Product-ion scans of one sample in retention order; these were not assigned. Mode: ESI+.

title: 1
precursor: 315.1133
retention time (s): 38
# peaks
  313.0765 (5.6)
  300.1849 (4.7)
  273.1553 (7.5)
  256.2596 (4.5)
  255.9892 (4.5)
  255.0548 (5.2)
  253.0995 (5.4)
  251.0761 (5.2)
  249.0734 (5.4)
  239.1279 (4.5)
  233.0459 (4.5)
  213.1576 (5.4)
  208.0136 (5.2)
  206.0283 (4.5)
  185.1652 (5.4)
  150.0632 (25.6)
  149.0591 (100.0)
  138.0562 (4.9)
  136.9117 (5.2)
  135.9804 (5.9)
  132.1031 (4.2)
  114.0501 (4.5)
  105.0323 (29.8)

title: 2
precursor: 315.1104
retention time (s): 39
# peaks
  315.1093 (4.4)
  297.2058 (4.8)
  279.1650 (4.6)
  279.0388 (5.3)
  255.9764 (4.0)
  237.8721 (4.2)
  196.9781 (4.0)
  166.0876 (4.0)
  150.0629 (16.4)
  149.0588 (100.0)
  105.0329 (17.1)

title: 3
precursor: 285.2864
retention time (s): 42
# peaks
  283.1546 (100.0)
  283.1130 (63.6)
  268.2160 (63.6)
  266.2205 (66.7)
  264.9084 (78.8)
  252.0914 (78.8)
  248.0890 (63.6)
  247.2338 (63.6)
  247.1629 (72.7)
  231.0802 (93.9)
  229.0687 (87.9)
  217.0120 (63.6)
  201.1801 (60.6)
  196.9892 (60.6)
  183.1093 (72.7)
  181.0514 (69.7)
  157.0450 (78.8)
  154.9888 (84.8)
  153.1258 (63.6)
  137.0414 (66.7)
  129.0915 (72.7)
  125.0598 (66.7)
  123.1153 (60.6)
  121.0964 (60.6)
  112.0061 (66.7)
  109.1005 (60.6)
  107.0827 (78.8)
  103.0713 (72.7)

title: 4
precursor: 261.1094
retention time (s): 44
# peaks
  261.1079 (100.0)
  245.1391 (7.7)
  244.1341 (6.5)
  243.1282 (20.6)
  239.1000 (8.7)
  231.0107 (6.5)
  227.1680 (7.7)
  225.1468 (7.1)
  225.1259 (6.5)
  224.1158 (6.5)
  214.0669 (7.4)
  209.1533 (6.1)
  203.1362 (6.5)
  201.0757 (6.5)
  197.1274 (7.7)
  197.0059 (6.8)
  187.0827 (8.1)
  183.1281 (6.1)
  179.0136 (6.5)
  171.1094 (7.4)
  143.1171 (8.7)
  139.9830 (7.7)
  132.1019 (8.4)
  131.0665 (6.1)
  129.0599 (7.4)
  111.0487 (6.8)
  105.0316 (10.0)
  90.0568 (6.5)

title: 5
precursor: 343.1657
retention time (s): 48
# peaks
  343.1664 (4.1)
  340.7056 (7.9)
  164.0797 (18.2)
  163.0742 (100.0)
  106.0365 (6.3)
  105.0329 (41.4)

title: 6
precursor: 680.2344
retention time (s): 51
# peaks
  553.5207 (4.4)
  520.1600 (4.2)
  511.0635 (4.4)
  501.9625 (4.4)
  496.1000 (5.1)
  480.0773 (4.2)
  366.1336 (11.4)
  365.1339 (100.0)
  338.1024 (12.1)
  337.1029 (59.1)
  158.9040 (4.6)

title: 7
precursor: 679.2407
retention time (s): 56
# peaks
  677.2791 (6.3)
  605.8952 (4.5)
  585.9246 (4.3)
  581.2275 (4.5)
  579.6181 (4.3)
  525.0919 (5.8)
  497.2613 (4.3)
  388.9666 (4.5)
  367.1330 (7.4)
  366.1410 (21.3)
  365.2184 (5.4)
  365.1335 (100.0)
  338.1074 (15.9)
  337.1039 (59.0)
  329.9901 (4.5)
  225.0813 (5.2)
  219.0876 (5.4)
  163.0739 (4.5)
  149.0604 (4.9)

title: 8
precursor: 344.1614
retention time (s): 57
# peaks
  333.0778 (4.1)
  309.0571 (4.3)
  300.0159 (4.5)
  287.1031 (4.1)
  271.0103 (4.1)
  263.0897 (4.7)
  262.0749 (4.9)
  259.9934 (4.5)
  244.0006 (4.7)
  212.1050 (4.1)
  173.0119 (6.1)
  170.0915 (9.4)
  167.0405 (4.3)
  165.0806 (7.3)
  164.0784 (14.8)
  163.0743 (100.0)
  157.0801 (4.7)
  136.0753 (5.3)
  106.0347 (4.3)
  105.0332 (69.7)

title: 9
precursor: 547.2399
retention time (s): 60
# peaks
  517.9819 (4.4)
  485.1137 (4.6)
  473.0728 (4.3)
  468.2722 (4.3)
  403.1667 (4.1)
  366.1401 (5.9)
  365.1353 (9.4)
  341.0827 (4.1)
  338.1059 (6.9)
  337.1035 (15.9)
  290.0585 (4.3)
  289.9501 (4.3)
  233.0793 (4.8)
  207.1060 (4.4)
  206.0968 (23.1)
  205.0959 (100.0)
  189.0741 (10.4)
  188.0693 (65.7)
  187.9567 (4.3)
  170.0605 (8.0)
  147.0603 (6.1)
  146.0601 (35.7)
  144.0813 (7.6)
  143.0679 (4.3)
  142.0661 (4.3)
  132.0805 (4.1)
  119.0747 (5.9)
  115.9573 (4.3)

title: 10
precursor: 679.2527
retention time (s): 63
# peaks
  478.0498 (4.2)
  475.5536 (4.2)
  432.9627 (4.4)
  427.0918 (5.2)
  394.2779 (5.8)
  366.1374 (14.8)
  365.1349 (100.0)
  339.1099 (5.4)
  339.0184 (4.2)
  338.1082 (13.2)
  337.1019 (41.3)
  157.0824 (4.6)

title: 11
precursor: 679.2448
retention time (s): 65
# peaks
  632.8746 (6.2)
  520.5775 (5.4)
  434.0182 (4.0)
  392.0939 (4.0)
  367.1406 (4.6)
  366.1371 (36.0)
  365.1345 (100.0)
  338.1047 (20.8)
  337.1033 (31.6)
  325.7887 (4.2)
  268.0662 (5.0)
  250.9971 (4.0)
  227.9777 (4.0)
  227.0737 (4.8)
  212.1340 (4.8)
  188.0656 (4.6)

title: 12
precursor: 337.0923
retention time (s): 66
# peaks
  335.0615 (21.1)
  317.2010 (22.1)
  294.9987 (21.1)
  280.1237 (21.1)
  262.1132 (41.1)
  259.1411 (25.3)
  254.9781 (22.1)
  246.0450 (22.1)
  242.9983 (23.2)
  225.1168 (23.2)
  214.9956 (20.0)
  207.0623 (50.5)
  205.0937 (45.3)
  203.0821 (23.2)
  194.0422 (26.3)
  189.0700 (22.1)
  188.0720 (100.0)
  170.0654 (22.1)
  159.0845 (21.1)
  147.0634 (30.5)
  146.0634 (45.3)
  130.0668 (23.2)
  122.0806 (27.4)
  120.0810 (21.1)
  118.0702 (30.5)

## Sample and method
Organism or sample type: Homo sapiens
MS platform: maXis
Material: skin swab
Dataset: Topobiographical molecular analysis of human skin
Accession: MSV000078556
